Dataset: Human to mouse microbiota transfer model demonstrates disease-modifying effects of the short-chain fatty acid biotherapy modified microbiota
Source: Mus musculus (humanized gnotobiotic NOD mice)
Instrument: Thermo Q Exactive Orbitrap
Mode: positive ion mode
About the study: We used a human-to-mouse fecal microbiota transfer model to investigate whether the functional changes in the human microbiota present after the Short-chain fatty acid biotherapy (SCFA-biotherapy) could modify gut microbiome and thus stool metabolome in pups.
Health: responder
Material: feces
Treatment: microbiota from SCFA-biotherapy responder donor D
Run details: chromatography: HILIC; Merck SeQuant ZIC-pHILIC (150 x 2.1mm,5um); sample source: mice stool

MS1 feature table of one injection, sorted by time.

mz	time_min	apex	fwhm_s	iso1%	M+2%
323.1606	5.17	2.5e6	19	-	-
226.1077	5.17	2.2e6	102	-	-
232.1550	5.17	1.7e6	15	-	-
363.1550	5.17	1.5e6	18	-	-
283.1286	5.17	1.3e6	30	-	-
340.1394	5.17	1.3e6	25	-	-
229.1817	5.17	1.2e6	42	-	-
241.1439	5.17	1.2e6	51	-	-
300.1566	5.17	1.1e6	52	-	-
239.1504	5.17	1.0e6	75	-	-
492.4057	5.17	1.0e6	7	-	-
210.1129	5.18	2.7e6	47	-	-
297.1816	5.18	2.5e6	21	-	-
266.1388	5.18	1.7e6	22	-	-
353.1709	5.18	1.6e6	35	-	-
246.1238	5.18	1.5e6	21	-	-
294.1334	5.18	1.3e6	24	-	-
208.0973	5.18	1.2e6	47	-	-
489.3571	5.18	1.1e6	13	-	-
288.2901	5.18	1.1e6	20	-	-
184.0610	5.20	5.1e6	13	-	-
238.1078	5.20	1.8e6	77	-	-
362.1235	5.20	1.1e6	72	-	-
144.1022	5.20	1.1e6	28	-	-
261.1449	5.22	3.0e6	57	-	-
380.1337	5.22	2.5e6	71	-	-
304.1882	5.22	1.8e6	24	-	-
171.0655	5.22	1.3e6	67	-	-
364.1396	5.22	1.2e6	16	-	-
338.1228	5.22	1.2e6	46	-	-
316.1387	5.22	1.1e6	22	-	-
195.1231	5.23	2.7e6	20	-	-
377.1706	5.23	2.1e6	28	-	-
327.1544	5.23	1.9e6	30	-	-
310.2744	5.23	1.3e6	27	-	-
271.1297	5.25	1.1e6	14	-	-
167.1071	5.25	1.1e6	65	-	-
237.1239	5.26	2.8e6	75	-	-
309.1580	5.26	1.1e6	5	-	-
225.1488	5.26	1.0e6	39	-	-
304.2122	5.28	2.7e6	25	-	-
409.1643	5.28	1.5e6	26	-	-
374.2316	5.28	1.3e6	6	-	-
429.3730	5.29	9.6e5	32	-	-
215.1395	5.31	1.1e6	75	-	-
433.3319	5.34	9.9e5	36	-	-
310.1284	5.37	2.4e6	84	-	-
277.1186	5.37	1.1e6	78	-	-
235.1696	5.38	4.6e6	61	-	-
273.1815	5.38	2.8e6	58	-	-
437.3416	5.40	1.4e6	34	-	-
316.1527	5.40	1.1e6	13	-	-
240.0869	5.41	1.5e6	93	-	-
214.1187	5.41	1.0e6	83	-	-
473.3629	5.43	4.6e6	66	-	-
271.1907	5.43	3.4e6	43	-	-
223.1697	5.43	3.2e6	60	16	-
238.0714	5.43	3.1e6	54	-	-
421.3468	5.43	1.3e6	30	-	-
295.1291	5.43	1.2e6	70	-	-
288.1800	5.43	1.1e6	37	-	-
236.1733	5.43	1.1e6	52	-	-
241.1801	5.43	9.6e5	35	-	-
471.3474	5.44	2.6e6	40	-	-
508.4004	5.44	1.6e6	65	43	-
121.0650	5.44	1.4e6	59	-	-
271.0579	5.44	1.3e6	7	-	-
253.1434	5.46	1.7e6	54	-	-
271.0511	5.47	9.6e5	21	-	-
491.3719	5.49	2.7e6	69	-	-
490.3903	5.49	1.5e6	55	-	-
475.3770	5.49	1.3e6	32	-	-
506.3847	5.49	1.3e6	28	-	-
423.3624	5.50	2.0e6	63	37	-
459.3808	5.50	1.3e6	31	-	-
472.3508	5.50	1.0e6	27	-	-
474.3661	5.52	1.6e6	73	-	-
270.1337	5.52	1.1e6	80	-	-
213.0987	5.53	1.1e6	79	-	-
369.1661	5.58	1.3e6	24	-	-
212.1368	5.59	1.8e6	68	-	-
423.1786	5.59	1.1e6	21	-	-
292.1182	5.61	1.4e6	80	-	-
310.0907	5.61	1.3e6	32	-	-
231.1341	5.62	1.8e6	58	-	-
211.1080	5.62	1.4e6	63	-	-
155.0706	5.62	9.7e5	59	-	-
298.1639	5.62	9.7e5	39	-	-
296.1482	5.62	9.6e5	52	-	-
280.1179	5.64	1.6e6	80	-	-
312.1571	5.64	1.2e6	34	-	-
361.1395	5.64	1.0e6	31	-	-
282.1458	5.64	1.0e6	72	-	-
316.1875	5.64	9.7e5	56	-	-
334.1288	5.66	1.1e6	51	-	-
220.1183	5.66	1.0e6	29	-	-
322.1765	5.66	9.7e5	13	-	-
276.1448	5.67	9.6e5	74	-	-
267.1341	5.69	2.9e6	72	-	-
324.1428	5.69	2.4e6	71	-	-
204.1430	5.69	1.9e6	67	-	-
199.0606	5.69	1.4e6	28	-	-
104.0707	5.69	1.2e6	69	-	-
234.0772	5.69	1.1e6	111	-	-
226.0822	5.69	1.1e6	32	-	-
283.0872	5.69	9.7e5	9	-	-
309.0866	5.70	4.0e6	35	-	-
325.0917	5.70	3.2e6	66	-	-
232.1184	5.70	1.6e6	69	-	-
241.1184	5.70	1.4e6	79	-	-
265.1185	5.70	1.4e6	57	-	-
304.1028	5.70	1.2e6	53	-	-
200.0923	5.72	2.6e6	100	-	-
296.1127	5.72	2.0e6	67	-	-
289.1645	5.72	1.5e6	37	-	-
331.1980	5.72	1.5e6	56	-	-
269.1134	5.72	1.1e6	72	-	-
278.1021	5.72	1.1e6	43	-	-
306.1907	5.73	1.9e6	45	-	-
181.0501	5.73	1.1e6	66	-	-
250.1915	5.73	9.9e5	44	-	-
350.1233	5.73	9.8e5	74	-	-
453.2351	5.75	2.7e6	36	-	-
352.1383	5.75	2.6e6	77	-	-
397.1132	5.75	2.1e6	76	-	-
322.1280	5.75	1.6e6	76	-	-
252.0869	5.75	1.4e6	58	-	-
228.1597	5.75	1.4e6	61	-	-
263.1029	5.75	1.3e6	38	-	-
302.1360	5.75	1.3e6	43	-	-
228.0869	5.75	1.3e6	76	-	-
194.1262	5.75	1.2e6	62	-	-
286.1642	5.75	9.7e5	24	-	-
258.1339	5.76	2.5e6	76	-	-
133.1013	5.76	1.9e6	58	-	-
259.0966	5.76	1.6e6	61	-	-
254.1837	5.76	1.5e6	53	-	-
201.0763	5.76	9.7e5	72	-	-
246.0975	5.78	1.3e6	45	-	-
274.1288	5.78	1.2e6	17	-	-
132.1021	5.78	1.1e6	88	-	-
229.1184	5.78	1.1e6	76	-	-
273.0854	5.79	3.0e6	80	-	-
616.1869	5.79	2.0e6	63	31	-
222.0772	5.79	1.7e6	43	-	-
192.0695	5.81	3.4e6	50	-	-
144.0658	5.81	1.5e6	44	-	-
311.1464	5.81	1.2e6	56	-	-
146.0602	5.81	1.0e6	68	-	-
264.1230	5.81	1.0e6	71	-	-
315.1555	5.81	1.0e6	81	-	-
320.1836	5.81	9.6e5	42	-	-
266.1024	5.82	2.0e6	91	-	-
326.1236	5.82	1.2e6	34	-	-
229.1550	5.84	4.4e6	87	-	-
252.1230	5.84	2.2e6	57	-	-
256.1181	5.84	2.0e6	104	-	-
217.1187	5.84	1.1e6	68	-	-
325.1545	5.84	9.8e5	52	-	-
284.1256	5.84	9.7e5	61	-	-
184.0973	5.85	1.4e6	84	-	-
309.1447	5.85	1.2e6	50	-	-
262.1651	5.87	3.1e6	49	-	-
311.1835	5.87	1.3e6	31	-	-
171.1131	5.88	3.2e6	92	-	-
176.0921	5.88	1.2e6	67	-	-
248.0924	5.91	2.7e6	40	-	-
290.1714	5.91	1.2e6	50	-	-
267.1208	5.93	1.3e6	51	-	-
152.0709	5.93	9.9e5	75	-	-
196.0973	5.94	1.9e6	57	-	-
308.1129	5.94	1.2e6	68	-	-
100.0812	5.94	1.1e6	15	-	-
294.0967	5.96	2.2e6	65	-	-
402.2107	5.96	1.6e6	51	-	-
501.2448	5.96	1.5e6	8	-	-
269.1614	5.96	1.4e6	28	-	-
198.1130	5.96	1.3e6	74	-	-
242.1138	5.96	1.3e6	38	-	-
100.0785	5.96	1.2e6	23	-	-
423.1796	5.96	9.6e5	6	-	-
168.1135	6.00	1.9e6	59	-	-
234.1339	6.00	1.3e6	60	-	-
251.1264	6.00	1.2e6	72	-	-
312.1074	6.02	4.1e6	72	-	-
172.0972	6.02	2.2e6	110	-	-
210.0764	6.02	1.4e6	49	-	-
273.1450	6.02	1.2e6	43	-	-
312.1435	6.02	1.1e6	19	-	-
247.1293	6.02	1.1e6	55	-	-
241.1438	6.02	9.9e5	23	-	-
141.1137	6.03	1.5e6	87	-	-
100.0824	6.03	1.1e6	19	-	-
260.1132	6.05	1.4e6	60	-	-
217.0641	6.05	1.3e6	50	-	-
248.1495	6.05	1.2e6	55	-	-
162.0764	6.05	1.2e6	46	-	-
242.1024	6.06	1.6e6	84	-	-
492.3760	6.06	1.2e6	71	-	-
340.1388	6.09	1.5e6	46	-	-
314.1227	6.09	1.4e6	52	-	-
271.1121	6.09	1.3e6	94	-	-
225.1233	6.11	3.5e6	74	-	-
298.1282	6.11	1.8e6	66	-	-
288.1429	6.11	9.7e5	72	-	-
286.1409	6.12	3.7e6	68	-	-
174.1128	6.12	1.5e6	69	-	-
226.1188	6.12	1.2e6	65	-	-
251.1029	6.12	1.2e6	71	-	-
234.1527	6.12	1.1e6	44	-	-
313.1512	6.14	1.2e6	54	-	-
322.1442	6.14	1.2e6	59	-	-
342.1538	6.16	3.7e6	76	-	-
214.1078	6.16	2.1e6	84	-	-
241.0710	6.16	1.8e6	73	-	-
284.1125	6.16	1.5e6	77	-	-
128.0708	6.16	1.3e6	82	-	-
272.1125	6.17	4.2e6	77	-	-
268.1176	6.17	2.3e6	81	-	-
255.1335	6.17	2.2e6	96	-	-
326.1587	6.17	1.6e6	33	-	-
236.0922	6.17	1.5e6	42	-	-
253.1182	6.17	1.3e6	30	-	-
169.0975	6.17	1.2e6	91	-	-
282.0970	6.17	1.1e6	82	-	-
368.1332	6.17	9.6e5	45	-	-
186.0765	6.19	2.2e6	81	-	-
282.1331	6.19	1.2e6	36	-	-
285.1568	6.19	1.2e6	55	-	-
351.1681	6.19	1.2e6	21	-	-
154.0865	6.19	9.7e5	74	-	-
225.0763	6.20	2.0e6	75	-	-
216.1234	6.20	1.8e6	53	-	-
140.0708	6.20	1.6e6	37	-	-
281.0922	6.20	1.0e6	42	-	-
262.1074	6.20	9.7e5	83	-	-
270.0975	6.22	4.1e6	101	-	-
254.1501	6.22	2.6e6	77	-	-
473.2134	6.22	2.4e6	49	-	-
158.0815	6.22	1.7e6	70	-	-
182.0810	6.22	1.6e6	111	-	-
156.0658	6.22	1.6e6	36	-	-
186.1129	6.22	1.5e6	39	-	-
202.1079	6.22	1.5e6	80	-	-
338.1388	6.22	1.3e6	72	-	-
271.0509	6.22	1.3e6	23	-	-
343.1580	6.22	9.8e5	27	-	-
243.0869	6.23	4.2e6	59	-	-
219.0869	6.23	3.5e6	78	-	-
271.0324	6.23	1.1e6	16	-	-
227.1028	6.23	1.0e6	58	-	-
188.0922	6.25	2.1e6	82	-	-
248.1141	6.25	1.8e6	83	-	-
218.1027	6.25	1.5e6	74	-	-
224.0920	6.25	1.5e6	82	-	-
183.0655	6.25	1.1e6	16	-	-
128.0425	6.25	1.0e6	18	-	-
194.0821	6.25	1.0e6	68	-	-
253.0710	6.26	5.0e6	98	-	-
563.1376	6.26	4.7e6	27	-	-
260.1608	6.26	2.7e6	66	-	-
130.0865	6.26	2.4e6	64	-	-
417.2025	6.26	2.4e6	107	-	-
170.0815	6.26	2.1e6	112	-	-
257.0714	6.26	1.8e6	45	-	-
334.0902	6.26	1.2e6	39	-	-
216.0870	6.26	9.8e5	81	-	-
382.1490	6.28	3.4e6	81	-	-
151.0968	6.29	1.9e6	89	-	-
198.0766	6.29	1.4e6	72	-	-
271.1055	6.29	9.9e5	24	-	-
224.1033	6.31	2.4e6	62	-	-
271.0578	6.31	1.8e6	68	-	-
564.1403	6.31	1.4e6	20	-	-
192.1387	6.31	1.3e6	103	-	-
189.0696	6.31	1.3e6	78	-	-
235.0605	6.32	2.1e6	69	-	-
134.0814	6.32	1.9e6	97	-	-
174.0765	6.32	1.4e6	73	-	-
165.0549	6.32	1.1e6	76	-	-
309.0375	6.34	3.0e6	67	20	-
100.0699	6.34	1.6e6	8	-	-
199.1446	6.43	4.9e6	67	13	-
100.0876	6.43	1.3e6	11	-	-
266.1246	6.43	1.1e6	107	-	-
370.1494	6.44	1.8e6	48	-	-
100.0836	6.44	1.3e6	5	-	-
100.0823	6.49	1.2e6	7	-	-
100.0880	6.55	1.4e6	8	-	-
195.1232	6.61	1.0e6	9	-	-
212.1039	6.64	1.2e6	77	-	-
100.0645	6.66	1.3e6	6	-	-
130.1593	6.69	1.2e6	76	-	-
155.0818	6.71	2.4e6	80	-	-
190.0503	6.84	1.7e6	84	-	-
128.9537	6.87	1.0e6	68	-	-
100.0868	6.95	1.1e6	11	-	-
295.0806	6.97	1.3e6	73	-	-
124.0588	7.14	2.0e6	51	-	-
127.0503	7.23	1.9e6	77	-	-
276.1960	7.24	1.9e6	73	-	-
149.0236	7.33	9.6e5	51	-	-
274.1008	7.38	9.6e5	68	-	-
146.9806	7.44	1.1e6	19	-	-
103.0867	7.44	1.0e6	9	-	-
144.9825	7.47	2.7e6	25	-	-
593.3334	7.49	3.7e6	15	43	10
586.3417	7.49	1.3e6	9	-	-
431.2773	7.49	1.1e6	10	39	-
274.1075	7.49	9.6e5	4	-	-
623.2818	7.50	2.4e6	7	28	-
456.3308	7.50	2.0e6	7	43	-
405.2172	7.52	3.9e6	5	25	-
229.1438	7.52	1.6e6	5	-	-
149.0747	7.52	1.4e6	9	-	-
327.2175	7.52	1.4e6	5	-	-
338.1722	7.52	1.3e6	5	-	-
311.2223	7.52	1.2e6	5	-	-
367.2093	7.52	9.7e5	8	-	-
630.2985	7.53	4.4e6	6	36	21
309.2064	7.53	2.4e6	5	-	-
249.1270	7.53	1.9e6	5	-	-
291.1959	7.53	1.9e6	9	-	-
273.0863	7.53	1.8e6	5	-	-
834.6104	7.53	1.8e6	5	-	-
696.3973	7.53	1.7e6	6	57	-
452.3221	7.53	1.6e6	77	-	-
246.1235	7.53	1.6e6	9	-	-
293.2119	7.53	1.3e6	5	-	-
397.1976	7.53	1.3e6	5	-	-
407.2798	7.53	1.2e6	8	-	-
391.2858	7.53	1.2e6	9	-	-
423.2750	7.53	1.0e6	4	-	-
239.1396	7.56	3.9e6	6	-	-
245.1865	7.56	3.3e6	9	-	-
425.2389	7.56	1.4e6	10	-	-
355.1872	7.56	1.3e6	10	-	-
378.2488	7.56	1.3e6	10	-	-
354.1339	7.58	2.4e6	10	-	-
325.0918	7.58	1.5e6	8	-	-
238.0716	7.58	1.4e6	12	-	-
568.3415	7.58	1.2e6	8	-	-
496.3408	7.59	3.7e6	6	24	-
701.4935	7.59	3.3e6	5	35	-
651.3612	7.59	2.1e6	12	45	-
520.3400	7.59	1.9e6	6	-	-
281.0925	7.59	1.6e6	5	-	-
362.1236	7.59	1.5e6	34	-	-
348.1450	7.59	1.0e6	5	-	-
279.1357	7.61	3.3e6	31	-	-
341.1702	7.61	2.6e6	10	-	-
450.0830	7.61	1.8e6	6	-	-
361.1403	7.61	1.7e6	12	-	-
250.1918	7.61	1.6e6	5	-	-
375.1891	7.61	1.5e6	8	-	-
308.1473	7.61	1.4e6	7	-	-
276.1813	7.61	1.3e6	12	-	-
165.0549	7.61	9.9e5	4	-	-
352.1383	7.62	3.1e6	6	-	-
326.1603	7.62	3.0e6	5	-	-
370.1495	7.62	2.9e6	7	-	-
243.0868	7.62	2.6e6	25	-	-
503.2245	7.62	2.0e6	5	-	-
280.1179	7.62	2.0e6	7	-	-
286.1285	7.62	1.8e6	6	-	-
287.1141	7.62	1.7e6	4	-	-
219.0870	7.62	1.6e6	10	-	-
225.0764	7.62	1.5e6	9	-	-
350.1235	7.62	1.3e6	17	-	-
368.1339	7.62	1.3e6	18	-	-
450.1774	7.62	1.2e6	7	-	-
296.1341	7.62	1.2e6	5	-	-
364.1392	7.62	1.2e6	13	-	-
207.1134	7.62	1.2e6	5	-	-
366.1551	7.62	1.1e6	6	-	-
396.1295	7.62	1.1e6	14	-	-
326.2695	7.64	4.9e6	7	24	-
294.0976	7.64	4.8e6	6	-	-
248.1144	7.64	4.8e6	6	-	-
266.1247	7.64	4.4e6	5	-	-
424.3063	7.64	4.2e6	5	-	-
397.1132	7.64	4.2e6	8	25	-
380.1343	7.64	4.0e6	8	-	-
236.0925	7.64	3.6e6	9	-	-
298.0970	7.64	3.6e6	5	-	-
243.0982	7.64	3.2e6	8	-	-
338.1370	7.64	3.2e6	4	-	-
541.2668	7.64	3.1e6	5	-	-
452.3128	7.64	3.1e6	5	-	-
405.2173	7.64	3.1e6	4	-	-
373.2456	7.64	3.1e6	5	-	-
268.1178	7.64	3.0e6	8	-	-
310.1290	7.64	3.0e6	14	-	-
332.2191	7.64	2.9e6	5	-	-
366.2026	7.64	2.8e6	5	-	-
428.3014	7.64	2.8e6	5	-	-
340.1384	7.64	2.8e6	12	-	-
296.1496	7.64	2.5e6	5	-	-
282.1819	7.64	2.5e6	5	-	-
336.1933	7.64	2.4e6	6	-	-
